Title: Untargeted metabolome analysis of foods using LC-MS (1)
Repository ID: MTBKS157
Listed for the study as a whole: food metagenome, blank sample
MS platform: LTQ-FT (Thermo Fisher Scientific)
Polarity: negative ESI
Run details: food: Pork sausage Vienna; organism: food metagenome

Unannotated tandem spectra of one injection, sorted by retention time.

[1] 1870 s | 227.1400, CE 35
strong (>50%): [114.0115,183.1614]
medium (15-50%): [209.1368]
weak (<15%): [210.0681,181.0524,130.1346,165.0307,196.9733,97.9920,83.9991,113.1248]

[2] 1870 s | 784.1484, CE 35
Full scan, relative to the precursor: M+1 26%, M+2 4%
strong (>50%): [438.2692,437.0985,439.1452]
medium (15-50%): [763.5906,346.1192,348.0635,346.9635]
weak (<15%): [768.3173,517.3816,724.6387,776.3629,767.1123,522.3398,732.3476,750.1824,698.1249,518.1941,526.3041,421.2976,744.4877,418.3975,742.4116,613.3926,339.0966,755.1754,642.2435,738.7222,304.1539]

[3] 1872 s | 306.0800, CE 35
strong (>50%): [272.1657,288.1195,254.0627]
weak (<15%): [159.9352,176.9587,142.9645,178.9535,127.9853]

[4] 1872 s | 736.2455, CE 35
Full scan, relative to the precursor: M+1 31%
strong (>50%): [719.3397]
medium (15-50%): [718.3318]
weak (<15%): [486.1574,653.4836]

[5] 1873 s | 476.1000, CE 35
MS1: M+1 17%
strong (>50%): [306.1385]
weak (<15%): [272.1201,254.0656]

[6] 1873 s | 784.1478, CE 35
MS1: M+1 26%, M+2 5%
strong (>50%): [439.2559,437.1754,438.1509]
medium (15-50%): [346.1740,347.2477]
weak (<15%): [746.0037,768.6053,764.8597,641.9665,574.4081,516.8820,408.2559,734.5723,348.1602,577.4565,395.9278,741.3977,640.5557,409.1486]

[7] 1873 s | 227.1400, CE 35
strong (>50%): [183.1494,114.0094]
medium (15-50%): [129.9968,208.9893,210.0330]
weak (<15%): [181.1993,98.0397,197.0426,84.0523,112.0204,164.9522,155.0760]

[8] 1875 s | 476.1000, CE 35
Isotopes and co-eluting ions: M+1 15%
strong (>50%): [306.1425]
weak (<15%): [254.0754,272.0546,457.9492]

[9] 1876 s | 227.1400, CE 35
strong (>50%): [183.0766,114.0123]
medium (15-50%): [129.9676,209.1072]
weak (<15%): [82.0101,181.1546,209.9655,164.9896,83.9359,98.0205,111.9910]

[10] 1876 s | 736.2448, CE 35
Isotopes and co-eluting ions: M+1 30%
strong (>50%): [719.3281]
medium (15-50%): [718.5919]
weak (<15%): [701.3399,700.3264,707.1718,689.4727]

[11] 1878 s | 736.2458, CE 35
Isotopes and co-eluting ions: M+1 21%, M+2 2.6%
strong (>50%): [718.2996]
weak (<15%): [700.2988,485.2429,688.1464,706.3469]

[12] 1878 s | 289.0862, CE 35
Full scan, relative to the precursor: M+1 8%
strong (>50%): [127.9753,271.1144]
medium (15-50%): [255.1647]
weak (<15%): [214.9830,152.9795,253.0270,170.9442,160.0011]

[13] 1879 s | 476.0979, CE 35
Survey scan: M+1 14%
strong (>50%): [306.1125]
weak (<15%): [254.0528,457.8968,271.9859,430.3851]

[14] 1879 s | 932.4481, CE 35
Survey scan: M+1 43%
strong (>50%): [914.4834,706.3832]
medium (15-50%): [591.4061,689.4858]
weak (<15%): [786.5377,777.4455,688.3389,910.0187,898.3915,711.2817,453.4296]

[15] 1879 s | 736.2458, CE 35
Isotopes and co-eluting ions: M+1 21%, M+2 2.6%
strong (>50%): [719.4017]
medium (15-50%): [718.2661]
weak (<15%): [693.2253,688.4515,707.2827,676.5333,709.6577,701.1483]

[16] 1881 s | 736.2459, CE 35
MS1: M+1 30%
strong (>50%): [718.3328]
weak (<15%): [706.3063,692.4803,485.3445,700.3441]

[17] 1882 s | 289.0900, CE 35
strong (>50%): [127.9955,271.0779]
medium (15-50%): [255.1310]
weak (<15%): [221.9504,154.1039,253.0246,171.0190,146.9908,243.0221,214.8911,253.9808,201.0290,217.0613,258.9640]

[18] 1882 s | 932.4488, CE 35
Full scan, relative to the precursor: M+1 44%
strong (>50%): [914.4556,591.3801,706.4881]
medium (15-50%): [689.4520,913.6041,786.5118]
weak (<15%): [494.3264,688.4764,895.8871,902.7654,671.5009]

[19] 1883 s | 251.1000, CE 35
strong (>50%): [221.0788]

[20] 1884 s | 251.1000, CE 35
strong (>50%): [221.0459]

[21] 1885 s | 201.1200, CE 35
strong (>50%): [130.0118]

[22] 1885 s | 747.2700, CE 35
strong (>50%): [729.3107]
weak (<15%): [485.3491,600.3231,711.2717]

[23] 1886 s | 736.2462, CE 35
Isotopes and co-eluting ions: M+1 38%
strong (>50%): [718.4291]
medium (15-50%): [717.8151,688.3286]
weak (<15%): [706.2099,689.9225,467.4702,693.9977,485.5233,646.0361,700.2707,714.6830,569.2064,620.5870,719.2499,458.0343,576.6569,607.4611,509.2241,630.9012]

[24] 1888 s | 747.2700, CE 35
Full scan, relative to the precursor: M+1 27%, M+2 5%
strong (>50%): [729.3878]
weak (<15%): [711.1902,485.2534,600.1732]

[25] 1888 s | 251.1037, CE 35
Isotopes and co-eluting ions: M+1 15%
strong (>50%): [221.1142]

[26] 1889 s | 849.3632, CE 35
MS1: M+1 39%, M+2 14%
strong (>50%): [831.3815]
weak (<15%): [814.4240,734.4654,832.4689]

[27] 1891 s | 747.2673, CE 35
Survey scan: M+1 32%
strong (>50%): [729.3743]
weak (<15%): [485.3876,711.3228,583.3561,600.2325]

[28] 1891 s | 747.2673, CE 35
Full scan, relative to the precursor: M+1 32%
strong (>50%): [730.4227]
medium (15-50%): [729.5344]
weak (<15%): [486.3053,718.0549,601.4880,712.1013]

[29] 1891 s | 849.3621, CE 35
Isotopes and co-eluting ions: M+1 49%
strong (>50%): [831.3399]
medium (15-50%): [814.5376]
weak (<15%): [832.2237,734.4120,732.2386,819.2097,813.5417]

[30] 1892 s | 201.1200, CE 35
strong (>50%): [130.0440]

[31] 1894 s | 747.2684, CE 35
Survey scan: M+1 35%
strong (>50%): [730.3714]
medium (15-50%): [729.3392]
weak (<15%): [712.2936,583.3251]

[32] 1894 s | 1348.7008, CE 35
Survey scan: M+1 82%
strong (>50%): [1072.0374,1304.7085]
medium (15-50%): [1277.2327,1306.7164,1329.3953,376.9557,915.1768]
weak (<15%): [1083.8790]

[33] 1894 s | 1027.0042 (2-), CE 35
strong (>50%): [1009.2045,987.4727]
medium (15-50%): [912.9060,913.5077,988.4229,921.9708,1005.5106,943.5956,922.6432]
weak (<15%): [1000.0270,898.4810,1031.8257,996.0913,877.9006,1030.3894,820.3309,731.2739,954.0540,969.3422,933.5498,848.0240,1004.3447,602.2146,813.3014,945.6948,1013.3997,1006.8995,531.7026]

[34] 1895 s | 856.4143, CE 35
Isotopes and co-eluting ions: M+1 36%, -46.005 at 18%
strong (>50%): [838.4800]
medium (15-50%): [710.4537]
weak (<15%): [765.8591,842.0606,820.8333,582.3030,467.1272,538.5891,837.7974,780.3846]

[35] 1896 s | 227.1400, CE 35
strong (>50%): [183.1670]
medium (15-50%): [130.0182]
weak (<15%): [209.1306,114.0801,181.1276]

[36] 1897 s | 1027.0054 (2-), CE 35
strong (>50%): [1009.2264]
medium (15-50%): [987.4550,922.1953,912.9847,1004.7207]
weak (<15%): [1005.5728,1000.3229,988.5466,913.6447,868.6512,731.3849,904.0013,996.0833,943.4951,1010.1127,1012.3347,1030.4745,820.6049,905.0040,602.5021,505.4377,900.0806,877.9807,1994.0134,880.7524,961.7289]

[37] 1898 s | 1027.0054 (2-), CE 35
strong (>50%): [1009.0322,987.6394,922.1161]
medium (15-50%): [1004.8676,912.9897,1030.5699,943.6447]
weak (<15%): [903.8129,1012.4678,1005.6428,995.5979,1009.6835,505.1053,731.6411,820.4647,747.4027,880.4192,996.3591,986.9712,878.1788,804.5217,1163.2183,889.4983,915.2911,650.4240,957.9113,755.1446,945.0872]

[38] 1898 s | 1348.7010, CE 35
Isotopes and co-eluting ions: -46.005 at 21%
strong (>50%): [1166.4176,959.5043,1300.9360,1214.1860]
medium (15-50%): [1318.5643,1331.9402,926.1554,1326.4131]
weak (<15%): [1243.7129,1324.2831,1330.9196]

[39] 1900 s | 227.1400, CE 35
strong (>50%): [183.1048]
medium (15-50%): [130.0118]
weak (<15%): [209.0459,181.1978,114.0505]

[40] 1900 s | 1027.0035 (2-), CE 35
strong (>50%): [1985.7235]
medium (15-50%): [1009.2620,987.5209,922.3073]
weak (<15%): [1030.6423,913.2566,988.5377,904.1293,943.3319,924.4861,1005.5337,923.1979,994.3491,505.4852,732.2998,1004.6044]

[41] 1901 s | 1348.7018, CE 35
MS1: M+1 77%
strong (>50%): [1086.8160,1199.9584,940.6149]
medium (15-50%): [1304.7617]

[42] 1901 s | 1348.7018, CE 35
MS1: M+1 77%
strong (>50%): [1024.6749,693.1187,960.3945,1214.8496,1315.4391]
medium (15-50%): [1244.6376,1205.7461]

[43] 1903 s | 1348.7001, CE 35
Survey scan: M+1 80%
strong (>50%): [915.1589,1326.9250]
medium (15-50%): [1313.5952,959.5283]
weak (<15%): [1078.3102,921.4048,661.7575,1223.3088,1331.4757]

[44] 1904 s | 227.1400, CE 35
strong (>50%): [183.0759]
medium (15-50%): [130.0312]
weak (<15%): [209.1411,181.0997,114.0700,155.1998]

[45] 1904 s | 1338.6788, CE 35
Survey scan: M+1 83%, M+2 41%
strong (>50%): [1322.7137]
medium (15-50%): [1278.9075]
weak (<15%): [1296.6044,1217.6393,1235.7756,1310.7174,1256.6599,1191.7539]

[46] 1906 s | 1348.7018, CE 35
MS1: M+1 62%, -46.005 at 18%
strong (>50%): [1305.8536,1324.8057,1118.5740,1251.8855]
medium (15-50%): [960.3611,1331.9586]
weak (<15%): [1292.0378]

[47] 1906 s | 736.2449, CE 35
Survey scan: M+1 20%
strong (>50%): [718.3867]
weak (<15%): [717.6113,700.1351,458.4322,727.1402,706.3221,638.3685]

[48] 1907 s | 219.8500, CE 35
strong (>50%): [172.9182]
medium (15-50%): [201.0671,176.0078,191.0856,66.8980]
weak (<15%): [174.0187,199.9913,127.8709,83.0164,183.0731,204.9335,176.9469,144.9862,137.8535,205.8345,181.9314,180.9592,158.1002,186.1480,203.1626,152.9923,174.9247]

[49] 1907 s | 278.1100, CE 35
strong (>50%): [261.0608,163.9884]
weak (<15%): [244.1213,234.1779,112.9892,260.0151]

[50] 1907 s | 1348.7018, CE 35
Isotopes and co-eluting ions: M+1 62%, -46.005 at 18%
strong (>50%): [1125.6356]
medium (15-50%): [1303.3209,961.5703,1032.5677,1305.4772]

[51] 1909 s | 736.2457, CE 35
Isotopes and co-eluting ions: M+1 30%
strong (>50%): [718.3664]
weak (<15%): [700.2237,706.2004,688.3500,569.3098,485.1823]
